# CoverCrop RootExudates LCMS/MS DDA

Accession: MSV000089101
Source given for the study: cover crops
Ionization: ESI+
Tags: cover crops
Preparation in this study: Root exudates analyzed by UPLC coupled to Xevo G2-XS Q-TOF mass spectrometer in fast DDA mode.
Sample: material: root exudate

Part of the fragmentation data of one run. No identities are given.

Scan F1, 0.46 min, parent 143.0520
│ m/z │ Int. % │
│ 81.045 │ 100 │
│ 95.061 │ 45 │
│ 81.056 │ 28 │
│ 126.065 │ 23 │
│ 84.083 │ 17 │
│ 96.056 │ 16 │
│ 98.088 │ 14 │
│ 82.068 │ 8 │
│ 95.070 │ 8 │
│ 125.020 │ 7 │
│ 86.057 │ 6 │
│ 82.050 │ 6 │
│ 84.042 │ 5 │
│ 102.050 │ 5 │
│ 96.053 │ 5 │
│ 97.079 │ 5 │
│ 127.063 │ 5 │
│ 84.077 │ 4 │

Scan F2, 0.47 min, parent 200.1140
│ m/z │ Int. % │
│ 142.105 │ 100 │
│ 98.097 │ 62 │
│ 143.111 │ 33 │
│ 182.130 │ 26 │
│ 112.053 │ 25 │
│ 182.140 │ 24 │
│ 154.089 │ 23 │
│ 154.099 │ 22 │
│ 111.064 │ 18 │
│ 140.090 │ 17 │
│ 99.100 │ 16 │
│ 91.056 │ 15 │
│ 120.087 │ 15 │
│ 121.096 │ 14 │
│ 158.072 │ 13 │
│ 98.105 │ 12 │
│ 98.026 │ 12 │
│ 110.081 │ 12 │
│ 110.067 │ 10 │
│ 128.051 │ 10 │
│ 115.085 │ 9 │
│ 138.127 │ 9 │

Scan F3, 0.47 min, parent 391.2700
│ m/z │ Int. % │
│ 200.146 │ 100 │
│ 192.159 │ 65 │
│ 182.135 │ 28 │
│ 174.149 │ 26 │
│ 201.148 │ 7 │
│ 193.162 │ 5 │
│ 142.103 │ 5 │
│ 156.139 │ 4 │

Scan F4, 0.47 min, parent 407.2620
│ m/z │ Int. % │
│ 174.149 │ 100 │
│ 208.155 │ 11 │
│ 156.138 │ 11 │
│ 200.146 │ 9 │
│ 175.152 │ 8 │
│ 142.105 │ 7 │
│ 216.142 │ 6 │
│ 182.137 │ 4 │

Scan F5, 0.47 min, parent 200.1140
│ m/z │ Int. % │
│ 142.107 │ 100 │
│ 98.098 │ 42 │
│ 182.134 │ 28 │
│ 140.110 │ 18 │
│ 112.062 │ 17 │
│ 82.036 │ 16 │
│ 200.114 │ 12 │
│ 98.106 │ 10 │
│ 147.083 │ 10 │
│ 109.090 │ 9 │
│ 114.073 │ 9 │
│ 81.075 │ 9 │
│ 146.073 │ 8 │
│ 183.059 │ 8 │
│ 99.102 │ 7 │
│ 109.075 │ 7 │
│ 153.089 │ 7 │
│ 137.081 │ 7 │
│ 171.058 │ 7 │
│ 140.086 │ 7 │
│ 121.086 │ 6 │
│ 100.058 │ 6 │

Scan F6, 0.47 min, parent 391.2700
│ m/z │ Int. % │
│ 200.145 │ 100 │
│ 192.159 │ 64 │
│ 174.149 │ 28 │
│ 182.135 │ 27 │
│ 142.103 │ 8 │
│ 201.148 │ 7 │
│ 156.139 │ 4 │
│ 193.165 │ 3 │

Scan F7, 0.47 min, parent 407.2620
│ m/z │ Int. % │
│ 174.149 │ 100 │
│ 208.155 │ 11 │
│ 200.146 │ 11 │
│ 156.139 │ 10 │
│ 175.152 │ 7 │
│ 216.141 │ 5 │
│ 142.103 │ 4 │
│ 182.135 │ 3 │

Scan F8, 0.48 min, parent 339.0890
│ m/z │ Int. % │
│ 213.066 │ 100 │
│ 185.073 │ 69 │
│ 187.090 │ 20 │
│ 157.076 │ 18 │
│ 145.075 │ 18 │
│ 231.077 │ 12 │
│ 214.070 │ 10 │
│ 227.081 │ 4 │
│ 158.086 │ 4 │
│ 257.093 │ 4 │
│ 171.058 │ 3 │
│ 211.058 │ 3 │
│ 241.102 │ 3 │

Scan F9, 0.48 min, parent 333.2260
│ m/z │ Int. % │
│ 200.146 │ 100 │
│ 192.161 │ 74 │
│ 142.104 │ 49 │
│ 182.136 │ 49 │
│ 134.119 │ 36 │
│ 98.099 │ 23 │
│ 174.147 │ 21 │
│ 201.152 │ 14 │
│ 156.142 │ 13 │
│ 287.123 │ 12 │
│ 143.109 │ 10 │
│ 173.076 │ 9 │
│ 287.109 │ 8 │
│ 202.107 │ 8 │
│ 174.158 │ 8 │
│ 225.997 │ 8 │
│ 170.126 │ 8 │
│ 208.146 │ 7 │
│ 184.073 │ 7 │
│ 101.024 │ 6 │
│ 181.141 │ 6 │
│ 147.029 │ 6 │

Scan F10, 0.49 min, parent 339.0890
│ m/z │ Int. % │
│ 213.066 │ 100 │
│ 185.072 │ 83 │
│ 231.077 │ 21 │
│ 187.088 │ 21 │
│ 157.074 │ 10 │
│ 145.078 │ 10 │
│ 241.102 │ 9 │
│ 237.084 │ 9 │
│ 214.072 │ 8 │
│ 227.081 │ 8 │
│ 157.080 │ 7 │
│ 241.113 │ 5 │
│ 146.083 │ 5 │
│ 158.087 │ 5 │
│ 214.081 │ 4 │
│ 171.066 │ 4 │
│ 214.060 │ 3 │
│ 257.098 │ 3 │
│ 110.078 │ 3 │
│ 321.111 │ 3 │

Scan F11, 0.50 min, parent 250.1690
│ m/z │ Int. % │
│ 174.151 │ 100 │
│ 101.060 │ 77 │
│ 98.101 │ 58 │
│ 98.094 │ 55 │
│ 114.092 │ 49 │
│ 156.145 │ 37 │
│ 156.137 │ 37 │
│ 174.143 │ 31 │
│ 81.071 │ 25 │
│ 149.022 │ 24 │
│ 96.079 │ 24 │
│ 116.107 │ 21 │
│ 116.120 │ 20 │
│ 138.129 │ 19 │
│ 186.057 │ 17 │
│ 190.121 │ 16 │
│ 99.096 │ 14 │
│ 110.079 │ 14 │
│ 206.086 │ 14 │
│ 205.113 │ 13 │
│ 147.114 │ 11 │
│ 160.107 │ 11 │

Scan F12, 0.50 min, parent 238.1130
│ m/z │ Int. % │
│ 178.122 │ 100 │
│ 135.105 │ 93 │
│ 134.096 │ 92 │
│ 176.109 │ 91 │
│ 123.117 │ 55 │
│ 166.084 │ 46 │
│ 178.133 │ 34 │
│ 121.089 │ 28 │
│ 166.097 │ 21 │
│ 108.078 │ 21 │
│ 179.134 │ 20 │
│ 121.065 │ 19 │
│ 122.096 │ 18 │
│ 123.124 │ 18 │
│ 194.116 │ 18 │
│ 108.086 │ 17 │
│ 134.105 │ 17 │
│ 238.113 │ 16 │
│ 107.077 │ 15 │
│ 111.053 │ 15 │
│ 180.105 │ 14 │
│ 160.114 │ 13 │
